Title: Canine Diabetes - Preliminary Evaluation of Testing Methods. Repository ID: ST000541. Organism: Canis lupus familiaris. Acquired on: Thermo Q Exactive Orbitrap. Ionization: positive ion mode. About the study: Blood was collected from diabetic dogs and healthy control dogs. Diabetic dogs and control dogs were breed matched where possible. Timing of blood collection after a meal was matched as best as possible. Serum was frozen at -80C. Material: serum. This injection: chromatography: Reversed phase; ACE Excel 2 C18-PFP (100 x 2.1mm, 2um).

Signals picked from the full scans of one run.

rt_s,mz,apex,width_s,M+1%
4,147.9758,3.9e5,1,-
4,138.4949,3.5e5,1,-
4,327.9170,3.3e5,1,-
4,271.9157,3.3e5,1,-
4,163.4906,3.2e5,1,-
4,96.9605,3.2e5,1,-
4,116.1068,3.1e5,2,-
4,77.0009,2.6e5,1,-
4,312.9421,2.6e5,1,-
4,234.9558,2.5e5,1,-
4,161.0023,2.3e5,2,-
4,131.9741,2.2e5,1,-
4,223.0139,2.2e5,1,-
4,193.5035,2.0e5,1,-
4,199.0290,1.8e5,1,-
4,209.9457,1.8e5,1,-
4,130.5214,9.5e5,1,-
4,116.5239,7.2e5,1,-
4,195.9929,6.9e5,2,-
4,167.9981,4.6e5,1,-
4,149.9877,4.2e5,1,-
4,223.9877,3.9e5,2,-
4,119.0135,3.8e5,1,-
4,125.5293,3.5e5,1,-
4,108.0228,1.8e5,1,-
5,199.9871,1.4e6,2,-
5,118.0861,1.4e6,34,5
5,130.9661,1.2e6,2,-
5,131.0813,1.9e5,3,-
5,86.0964,3.3e5,5,-
5,156.9657,1.8e5,9,-
6,172.9768,2.4e5,9,-
7,104.1069,6.8e5,19,-
8,113.0345,2.0e5,32,-
8,122.0600,1.9e5,29,-
8,83.0491,2.7e5,17,-
8,84.0444,2.3e5,33,-
8,185.0229,6.4e5,16,-
8,108.0444,2.2e5,16,-
8,163.0454,1.7e5,16,-
9,97.0648,4.6e5,18,-
9,85.0648,6.9e5,16,-
9,71.0492,2.1e5,16,-
9,99.0804,6.7e5,16,9
9,116.0785,4.0e5,12,-
9,100.0756,2.3e5,33,-
9,141.1272,3.5e5,23,-
9,113.0596,1.2e6,31,-
9,112.0756,1.8e5,31,-
10,127.1116,7.1e5,23,-
10,115.0501,1.8e5,32,-
11,113.0960,8.3e5,18,-
11,176.9716,4.4e5,31,-
11,83.0855,2.5e5,20,-
11,125.0960,1.0e6,23,9
11,200.9952,7.4e5,28,6
11,112.0392,2.2e5,26,-
11,127.0752,1.0e6,31,-
11,157.1220,1.0e6,26,11
12,111.0804,1.0e6,19,-
12,94.0054,4.3e5,17,-
12,139.0752,4.1e5,31,-
12,155.1427,2.1e5,25,-
12,114.0549,5.9e5,31,-
12,85.0284,5.1e5,32,-
12,95.0855,3.2e5,23,-
12,81.0699,3.1e5,19,-
12,89.0597,1.7e5,18,-
12,157.0857,4.0e5,31,10
12,123.1167,3.0e5,26,-
12,117.0545,5.5e5,31,-
12,109.1011,5.1e5,26,-
12,102.0912,4.8e5,33,-
12,155.1063,4.3e5,31,-
12,111.0439,3.5e5,32,-
12,86.0600,3.2e5,33,-
13,139.1116,5.6e5,30,-
13,143.0701,4.7e5,31,-
13,116.0705,4.2e5,33,-
13,102.0548,4.2e5,31,-
13,128.0704,3.7e5,32,-
13,88.0393,3.2e5,24,-
13,186.9559,3.1e5,33,-
13,141.0908,7.8e5,31,-
13,171.1376,5.8e5,31,-
13,99.0441,7.8e5,32,-
13,125.0596,4.3e5,31,-
13,100.0392,3.4e5,32,-
13,88.0757,6.8e5,32,-
13,131.0701,3.2e5,32,-
13,171.1012,2.5e5,31,-
13,169.1219,2.3e5,31,-
13,149.0360,1.8e5,20,-
14,119.0814,1.4e6,21,-
14,108.5363,6.3e5,22,-
14,185.1532,3.1e5,31,14
14,153.1271,2.8e5,31,-
14,203.0334,2.3e5,19,-
14,117.0909,1.7e5,22,-
16,127.0389,1.9e5,31,-
16,130.0497,1.7e5,30,-
16,153.0907,2.8e5,31,-
16,129.0547,5.2e5,30,-
17,115.0389,3.8e5,29,-
17,177.9794,3.8e5,25,-
17,103.0389,3.0e5,29,-
17,97.0284,6.2e5,29,-
18,199.1688,1.9e5,32,-
20,123.0441,1.8e5,30,-
28,120.0766,1.7e5,27,-
31,139.9820,7.5e5,29,-
31,113.0233,1.7e5,28,-
34,135.9452,2.2e5,25,-
34,118.9425,1.0e6,19,-
34,136.9530,7.5e5,18,-
34,139.9631,4.6e5,26,-
34,198.0003,2.5e5,5,-
34,89.0345,2.3e5,30,-
35,166.0287,2.6e5,5,-
35,176.0130,7.3e5,5,-
35,184.9689,2.3e5,5,-
35,134.9866,9.2e5,5,-
35,125.0024,8.4e5,5,-
35,152.9971,6.4e5,5,-
35,97.0076,5.5e5,5,-
35,116.9661,2.6e5,20,-
35,106.9918,8.6e5,5,-
35,174.9845,2.2e5,5,-
35,138.0340,4.6e5,5,-
35,129.1384,2.5e5,5,-
36,143.0393,8.0e5,5,-
36,102.0129,5.3e5,5,-
36,161.0497,3.7e5,5,-
36,91.5422,2.3e5,3,-
36,159.0059,1.7e5,5,-
36,132.9980,3.4e5,3,-
36,126.9895,2.9e5,3,-
36,97.5336,1.8e5,3,-
36,162.0070,8.7e5,4,-
36,148.9761,7.8e5,22,-
36,86.9927,4.9e5,3,-
36,169.0454,3.9e5,3,-
36,83.5359,3.4e5,3,-
36,97.9913,2.7e5,4,-
36,153.9482,2.5e5,3,-
36,144.9919,2.4e5,4,-
36,91.0243,2.3e5,3,-
36,83.0372,2.2e5,3,-
36,100.0291,2.1e5,4,-
36,172.0180,2.1e5,5,-
36,88.5248,2.1e5,4,-
36,91.0273,1.3e6,4,-
36,122.0191,7.4e5,21,-
36,149.9525,6.7e5,3,-
36,79.5195,2.8e5,3,-
36,156.0138,2.7e5,3,-
36,118.9838,2.2e5,3,-
36,99.0032,2.1e5,9,-
36,169.9599,1.9e5,3,-
37,105.0032,1.1e6,3,11
37,120.9807,8.2e5,4,-
37,150.0139,6.6e5,25,-
37,100.0327,5.9e5,30,-
37,151.9494,3.9e5,3,-
37,167.9630,3.5e5,3,-
37,132.0034,3.2e5,5,-
37,190.9788,3.0e5,3,-
37,94.0450,3.0e5,3,-
37,126.9980,2.5e5,6,-
37,192.9758,2.0e5,3,-
37,100.0243,1.8e5,3,-
37,130.0861,8.9e5,2,7
37,133.0969,6.1e5,1,-
37,218.1855,1.7e5,1,-
37,196.9608,8.2e5,1,-
37,170.9568,7.1e5,1,-
37,204.9567,4.5e5,1,14
37,156.0419,3.8e5,2,-
37,168.9662,3.7e5,1,-
37,193.9733,2.8e5,1,-
37,134.9662,2.7e5,1,-
37,304.8939,2.1e5,1,-
37,224.9555,1.9e5,1,-
37,236.9061,1.7e5,1,-
38,356.9082,8.0e5,2,-
38,424.8954,5.8e5,2,-
38,272.9438,3.9e5,1,-
38,492.8831,3.1e5,2,-
38,156.9484,3.9e5,2,-
38,560.8707,2.3e5,2,-
38,628.8577,2.1e5,2,-
38,696.8449,1.8e5,2,29
38,118.9715,1.7e5,2,-
38,151.0727,5.9e5,5,6
38,153.0519,5.7e5,5,-
38,124.0367,4.3e5,5,-
38,165.0519,3.2e5,5,-
38,132.9871,2.7e5,5,-
38,96.0418,2.0e5,5,-
38,155.0310,1.7e5,5,-
39,165.0883,5.7e5,5,12
39,179.1036,4.2e5,5,-
39,224.9353,2.0e5,2,-
39,195.0987,1.8e5,5,-
39,83.0215,9.1e5,5,-
39,167.0674,3.9e5,5,-
39,181.0831,3.2e5,5,-
39,123.0414,3.0e5,5,-
39,110.0211,2.4e5,5,-
39,805.3455,2.3e5,2,-
39,193.0833,2.2e5,5,-
39,83.0296,2.0e5,5,-
39,736.8561,1.1e6,2,11
39,872.8316,5.4e5,2,16
39,139.0363,4.6e5,5,-
39,940.8186,3.9e5,2,22
39,179.0675,3.3e5,5,-
39,737.3576,3.1e5,2,-
39,601.3829,3.1e5,2,51
39,839.3384,2.2e5,1,-
39,532.8934,2.1e5,2,-
39,941.3187,2.0e5,1,-
39,567.3888,1.8e5,2,-
39,907.3264,1.8e5,1,-
39,600.8809,1.4e6,2,11
39,668.8684,1.4e6,2,13
39,446.8866,1.4e6,2,8
39,974.8121,1.3e6,2,16
39,804.8436,7.9e5,2,-
39,514.8740,6.3e5,2,17
39,710.8488,5.7e5,1,8
39,160.9677,5.6e5,3,-
39,137.0570,4.7e5,5,-
39,676.8559,4.7e5,2,22
39,642.8612,4.5e5,1,18
39,778.8372,3.8e5,1,31
39,718.8365,3.8e5,1,28
39,608.8685,3.7e5,2,-
39,744.8431,3.7e5,2,18
39,703.3641,3.1e5,2,-
39,669.3704,3.0e5,2,60
39,635.3763,3.0e5,2,-
39,812.8310,2.9e5,2,-
39,258.8993,2.8e5,2,-
39,846.8243,2.5e5,1,-
39,771.3511,2.4e5,2,-
39,873.3316,2.2e5,1,-
39,880.8187,2.2e5,1,-
39,121.0370,2.1e5,4,-
39,125.0319,1.8e5,5,-
39,948.8033,1.8e5,2,-
39,574.8742,1.7e5,1,-
39,582.8610,5.2e5,2,8
39,105.0422,4.2e5,5,-
39,650.8484,4.0e5,1,-
39,786.8238,3.7e5,1,-
39,854.8117,2.0e5,2,-
39,108.9486,1.8e5,4,-
40,760.8207,9.7e5,1,-
40,828.8074,8.1e5,1,-
40,896.7951,5.9e5,1,-
40,629.8602,5.3e5,1,-
40,595.8669,3.6e5,1,-
40,765.8364,3.0e5,1,-
40,731.8425,2.9e5,1,-
40,193.1198,2.8e5,5,-
40,698.8469,2.4e5,1,-
40,490.8684,1.1e6,1,-
40,558.8556,7.1e5,1,-
40,750.7920,7.0e5,1,-
40,626.8429,6.4e5,1,-
40,694.8301,5.2e5,1,-
40,436.8576,4.6e5,1,-
40,504.8458,3.0e5,1,-
40,438.8546,2.5e5,1,-
40,546.8298,1.4e6,1,-
40,614.8167,1.1e6,1,19
40,682.8047,9.5e5,1,-
40,548.8269,9.4e5,1,-
40,368.8703,7.7e5,1,-
40,674.7724,5.6e5,1,-
40,302.8801,2.9e5,2,-
40,370.8678,2.5e5,1,-
40,482.8361,1.8e5,1,-
40,480.8396,1.3e6,1,-
40,536.8009,1.2e6,1,8
40,604.7878,8.1e5,1,30
40,300.8832,6.8e5,2,-
40,664.7436,6.4e5,1,-
40,259.0635,6.3e5,1,-
40,672.7760,5.2e5,1,-
40,327.0507,4.7e5,4,-
40,732.7303,4.5e5,1,-
40,177.0605,4.4e5,1,-
40,414.8489,4.3e5,1,-
40,662.7476,4.2e5,1,-
40,540.7954,3.7e5,1,-
40,426.8289,3.7e5,2,-
40,790.6912,3.4e5,1,-
40,800.7185,3.2e5,1,-
40,730.7353,3.2e5,1,-
40,428.8261,3.0e5,2,-
40,666.7409,2.9e5,1,-
40,792.6860,2.3e5,1,-
40,608.7828,2.2e5,1,-
40,494.8163,2.0e5,1,-
40,734.7261,2.0e5,1,-
40,788.6930,1.9e5,1,-
40,528.7692,1.2e6,2,-
40,404.8202,1.0e6,2,-
40,526.7722,9.6e5,2,-
40,596.7566,9.1e5,2,-
40,654.7152,6.8e5,2,21
40,346.8617,5.9e5,2,-
40,594.7591,5.7e5,2,-
40,472.8078,5.2e5,2,-
40,203.2225,4.9e5,5,-
40,722.7038,4.4e5,2,-
40,598.7544,4.1e5,2,-
40,155.0787,3.6e5,1,-
40,652.7184,3.6e5,2,-
40,714.6708,3.4e5,2,-
40,780.6613,3.1e5,2,-
40,782.6578,2.5e5,2,-
40,724.6984,2.5e5,2,-
40,848.6485,2.1e5,1,-
40,838.6192,2.1e5,1,-
40,720.7074,2.1e5,1,-
40,129.1384,2.0e5,2,-
40,908.6012,1.7e5,1,-
41,586.7278,9.3e5,2,-
41,278.8743,7.5e5,2,-
41,530.7660,5.7e5,2,-
41,588.7248,5.4e5,2,-
41,712.6750,4.3e5,2,-
41,710.6789,2.0e5,2,-
41,518.7407,1.3e6,2,-
41,516.7434,7.8e5,2,-
41,578.6957,6.5e5,2,-
41,644.6860,5.5e5,2,-
41,646.6830,4.0e5,2,-
41,704.6411,3.7e5,2,-
41,396.7882,3.4e5,2,-
41,524.6860,2.8e5,1,-
41,772.6291,2.7e5,2,-
41,580.6917,2.7e5,2,-
41,270.8427,2.6e5,2,-
41,830.5859,2.1e5,1,-
41,760.6041,2.0e5,1,-
41,706.6401,1.9e5,1,-
41,818.5622,1.8e5,1,-
41,452.7500,1.2e6,2,-
41,336.8329,1.2e6,2,-
41,142.9002,1.2e6,2,-
41,384.7627,1.2e6,2,-
41,380.7686,1.1e6,2,-
41,448.7560,1.1e6,2,-
41,440.7241,9.4e5,2,-
41,508.7117,8.9e5,2,-
41,462.7789,8.9e5,2,-
41,576.6987,8.3e5,2,-
41,340.7811,7.8e5,2,-
41,520.7376,7.8e5,2,-
41,442.7212,7.5e5,2,-
41,510.7088,7.1e5,2,-
41,406.7713,6.1e5,2,-
41,566.6702,5.0e5,2,-
41,568.6669,4.9e5,2,-
41,500.6798,4.7e5,2,-
41,574.7014,4.6e5,2,-
41,506.7147,4.5e5,2,-
41,634.6570,4.4e5,1,-
41,466.7270,4.1e5,2,-
41,702.6453,3.9e5,2,-
41,636.6542,3.8e5,2,-
41,328.8012,3.8e5,2,-
41,386.7595,3.7e5,2,-
41,454.7472,3.5e5,2,-
41,512.7053,3.4e5,2,-
41,694.6126,3.1e5,2,-
41,464.7302,3.0e5,2,-
41,486.7846,2.8e5,2,-
41,642.6889,2.8e5,2,-
41,468.7247,2.8e5,2,-
41,474.7588,2.8e5,2,-
41,638.6506,2.8e5,1,-
41,522.7343,2.7e5,2,-
41,626.6257,2.6e5,2,-
41,624.6274,2.5e5,2,-
41,564.6723,2.5e5,2,-
41,692.6158,2.3e5,2,-
41,526.6830,2.1e5,2,-
41,820.5587,2.1e5,1,-
41,100.9168,2.1e5,2,-
41,542.7460,2.0e5,1,-
41,594.6705,1.9e5,1,-
41,632.6601,1.9e5,1,-
41,192.9984,1.9e5,2,-
41,496.6861,1.8e5,1,-
41,584.6401,1.8e5,1,-
